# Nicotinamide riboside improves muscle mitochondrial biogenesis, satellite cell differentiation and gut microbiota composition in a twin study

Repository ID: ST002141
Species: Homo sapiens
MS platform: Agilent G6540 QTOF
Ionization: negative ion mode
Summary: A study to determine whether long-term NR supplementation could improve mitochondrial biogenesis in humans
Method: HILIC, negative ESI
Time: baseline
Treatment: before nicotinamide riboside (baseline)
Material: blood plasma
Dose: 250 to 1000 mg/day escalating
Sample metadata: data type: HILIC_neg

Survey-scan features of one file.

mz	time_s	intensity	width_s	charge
440.997	62	2.1e3	5	-
294.986	62	2.1e3	7	-
719.532	62	1.8e3	4	1
376.993	62	1.7e3	17	-
286.994	62	1.7e3	7	-
274.996	62	1.7e3	7	-
466.998	62	1.6e3	24	-
384.994	62	1.6e3	7	-
373.003	62	1.6e3	5	-
356.994	62	1.6e3	18	-
505.002	62	1.5e3	12	-
386.994	62	1.5e3	9	-
455.000	62	1.4e3	15	-
230.989	62	1.4e3	6	-
432.995	62	1.4e3	21	-
464.994	62	1.4e3	7	-
468.997	62	1.4e3	9	-
484.997	62	1.4e3	21	-
488.994	62	1.4e3	62	-
721.003	62	1.4e3	7	-
699.004	62	1.4e3	29	-
532.996	62	1.3e3	16	-
569.003	62	1.3e3	4	-
544.994	62	1.3e3	14	-
647.002	62	1.3e3	24	-
354.997	62	1.3e3	8	-
562.995	62	1.3e3	17	-
366.993	62	1.3e3	10	-
346.995	62	1.3e3	21	-
494.993	62	1.3e3	9	-
601.005	62	1.3e3	9	-
578.997	62	1.3e3	9	-
583.000	62	1.3e3	42	-
531.000	62	1.3e3	29	-
112.986	62	5.7e4	4	1
178.051	62	4.1e4	2	1
68.996	62	1.2e4	4	-
308.998	62	2.4e3	9	-
226.995	62	2.4e3	7	-
118.993	62	1.8e3	4	-
416.998	62	1.7e3	13	-
130.992	62	1.7e3	6	-
352.992	62	1.7e3	7	-
422.999	62	1.7e3	15	-
291.007	62	1.6e3	4	-
502.996	62	1.6e3	17	-
334.994	62	1.6e3	9	-
438.999	62	1.5e3	20	-
262.994	62	1.5e3	4	-
322.995	62	1.5e3	16	-
434.996	62	1.5e3	21	-
180.990	62	1.5e3	5	-
555.001	62	1.4e3	32	-
420.998	62	1.4e3	9	-
540.995	62	1.4e3	6	-
414.999	62	1.4e3	26	-
701.000	62	1.4e3	4	-
654.997	62	1.4e3	21	-
306.997	62	1.4e3	13	-
571.001	62	1.4e3	12	-
367.001	62	1.3e3	5	-
404.997	62	1.3e3	20	-
566.998	62	1.3e3	36	-
486.999	62	1.3e3	27	-
430.995	62	1.3e3	13	-
402.994	62	1.3e3	11	-
652.999	62	1.3e3	32	-
444.994	62	1.3e3	15	-
715.002	62	1.3e3	24	-
448.306	63	3.6e3	3	1
162.983	63	3.5e3	6	-
226.978	63	1.6e3	6	-
450.995	63	1.4e3	13	-
394.992	63	1.4e3	20	-
392.988	63	1.3e3	8	-
462.995	63	1.3e3	17	-
292.986	63	1.3e3	6	-
506.992	63	1.3e3	20	-
320.998	63	1.3e3	21	-
314.992	65	1.6e3	22	-
115.040	66	4.8e3	3	-
324.993	66	1.5e3	38	-
244.990	68	1.4e3	8	-
406.993	68	1.5e3	18	-
568.361	69	3.3e3	4	1
454.998	69	1.4e3	3	-
350.992	70	1.5e3	79	-
386.990	70	1.3e3	10	-
566.346	70	4.1e3	4	1
564.330	72	5.0e3	4	1
608.318	73	2.6e3	4	-
540.330	73	1.2e4	4	1
332.996	73	1.4e3	10	-
530.300	73	1.3e3	3	-
612.330	74	2.6e3	3	1
338.995	74	1.3e3	27	-
588.331	75	5.2e3	4	1
590.344	76	2.1e3	4	1
636.348	76	1.9e3	4	-
568.362	76	1.5e4	4	1
